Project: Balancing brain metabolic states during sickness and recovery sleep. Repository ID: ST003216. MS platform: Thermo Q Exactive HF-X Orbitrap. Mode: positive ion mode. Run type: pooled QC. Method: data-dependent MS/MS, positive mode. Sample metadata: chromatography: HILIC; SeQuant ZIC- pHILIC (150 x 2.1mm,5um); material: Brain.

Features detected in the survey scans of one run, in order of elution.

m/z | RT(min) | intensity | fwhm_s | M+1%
122.069 | 5.00 | 9.5e5 | 14 | -
139.123 | 5.03 | 3.5e6 | 71 | -
330.059 | 5.04 | 1.9e6 | 37 | -
121.061 | 5.04 | 4.8e5 | 8 | -
121.082 | 5.04 | 4.5e5 | 7 | -
121.074 | 5.04 | 4.2e5 | 11 | -
120.081 | 5.05 | 7.1e6 | 5 | 6
175.110 | 5.07 | 1.4e6 | 5 | -
113.107 | 5.11 | 2.9e6 | 39 | -
85.076 | 5.11 | 1.8e6 | 6 | -
240.109 | 5.11 | 1.0e6 | 18 | 13
122.081 | 5.11 | 4.7e5 | 10 | -
159.028 | 5.12 | 1.4e6 | 13 | -
152.128 | 5.14 | 3.9e6 | 24 | -
175.002 | 5.14 | 1.7e6 | 13 | 6
138.043 | 5.15 | 7.0e5 | 20 | -
182.104 | 5.17 | 6.1e6 | 24 | 7
171.113 | 5.17 | 4.5e6 | 24 | -
132.102 | 5.17 | 2.0e6 | 15 | -
302.124 | 5.17 | 1.3e6 | 12 | 17
137.049 | 5.17 | 6.0e5 | 8 | -
118.065 | 5.17 | 5.9e5 | 19 | -
137.033 | 5.17 | 4.7e5 | 9 | -
166.090 | 5.17 | 3.6e5 | 14 | -
312.151 | 5.18 | 1.8e6 | 13 | -
103.054 | 5.18 | 1.5e6 | 8 | 9
176.133 | 5.20 | 4.7e5 | 15 | -
114.073 | 5.21 | 4.2e5 | 16 | -
176.093 | 5.21 | 3.5e5 | 4 | -
175.110 | 5.22 | 5.1e6 | 8 | -
194.084 | 5.22 | 3.2e6 | 9 | -
111.081 | 5.22 | 2.1e6 | 16 | -
176.118 | 5.22 | 5.2e5 | 14 | 18
137.032 | 5.22 | 5.0e5 | 10 | -
140.079 | 5.22 | 4.9e5 | 15 | -
88.076 | 5.24 | 7.8e6 | 19 | -
128.101 | 5.24 | 1.6e6 | 16 | -
107.049 | 5.24 | 3.7e5 | 14 | -
149.060 | 5.25 | 6.5e5 | 34 | 14
152.107 | 5.25 | 4.4e5 | 15 | -
126.077 | 5.26 | 3.9e5 | 13 | -
114.066 | 5.31 | 4.5e6 | 21 | -
101.071 | 5.31 | 7.4e5 | 10 | -
110.071 | 5.31 | 3.8e5 | 9 | -
204.123 | 5.32 | 3.0e6 | 6 | -
176.118 | 5.32 | 4.2e5 | 8 | -
134.045 | 5.32 | 3.5e5 | 181 | -
338.341 | 5.34 | 5.8e5 | 328 | 32
152.128 | 5.35 | 3.9e6 | 15 | -
219.097 | 5.35 | 3.4e6 | 28 | 10
119.070 | 5.36 | 3.6e5 | 12 | -
144.102 | 5.39 | 1.0e6 | 22 | 10
104.070 | 5.41 | 5.6e6 | 9 | -
118.086 | 5.42 | 4.4e6 | 35 | -
125.071 | 5.44 | 5.1e6 | 13 | -
129.110 | 5.44 | 6.7e5 | 94 | -
237.097 | 5.44 | 5.2e5 | 30 | -
171.113 | 5.48 | 5.2e6 | 7 | -
130.050 | 5.49 | 4.6e6 | 35 | 6
219.086 | 5.49 | 9.7e5 | 30 | -
264.155 | 5.49 | 5.9e5 | 26 | -
284.196 | 5.51 | 1.4e6 | 106 | -
83.060 | 5.55 | 1.0e6 | 23 | -
282.154 | 5.55 | 9.9e5 | 30 | 15
212.090 | 5.57 | 3.5e5 | 4 | -
239.139 | 5.61 | 3.2e6 | 203 | -
152.128 | 5.62 | 4.4e6 | 13 | -
114.066 | 5.64 | 4.0e6 | 9 | -
149.023 | 5.65 | 6.4e6 | 4 | -
104.070 | 5.68 | 7.1e6 | 12 | -
234.144 | 5.68 | 1.4e6 | 33 | -
112.050 | 5.70 | 1.7e6 | 16 | 5
172.060 | 5.70 | 5.2e5 | 35 | -
189.087 | 5.73 | 6.7e6 | 34 | 7
194.084 | 5.73 | 5.7e6 | 21 | -
88.076 | 5.74 | 7.1e6 | 4 | -
152.128 | 5.75 | 4.5e6 | 4 | -
114.066 | 5.77 | 3.8e6 | 4 | -
125.071 | 5.80 | 4.6e6 | 11 | -
130.050 | 5.80 | 3.8e6 | 3 | -
212.089 | 5.80 | 4.3e5 | 16 | -
88.076 | 5.81 | 7.4e6 | 7 | -
85.028 | 5.81 | 1.0e6 | 10 | -
114.066 | 5.84 | 3.9e6 | 8 | -
152.128 | 5.86 | 4.1e6 | 10 | -
130.050 | 5.86 | 3.2e6 | 7 | -
212.089 | 5.86 | 4.9e5 | 15 | -
204.098 | 5.86 | 4.2e5 | 4 | -
92.110 | 5.87 | 3.4e6 | 6 | -
262.164 | 5.87 | 3.2e6 | 17 | 12
268.104 | 5.87 | 2.0e6 | 3 | -
137.081 | 5.87 | 1.0e6 | 3 | -
171.113 | 5.89 | 7.0e6 | 24 | -
148.060 | 5.89 | 6.3e5 | 25 | -
212.070 | 5.89 | 4.4e5 | 12 | -
162.076 | 5.90 | 2.2e6 | 4 | -
212.118 | 5.90 | 3.7e5 | 15 | -
88.076 | 5.91 | 7.6e6 | 8 | -
149.023 | 5.91 | 6.6e6 | 25 | -
114.066 | 5.91 | 3.8e6 | 8 | -
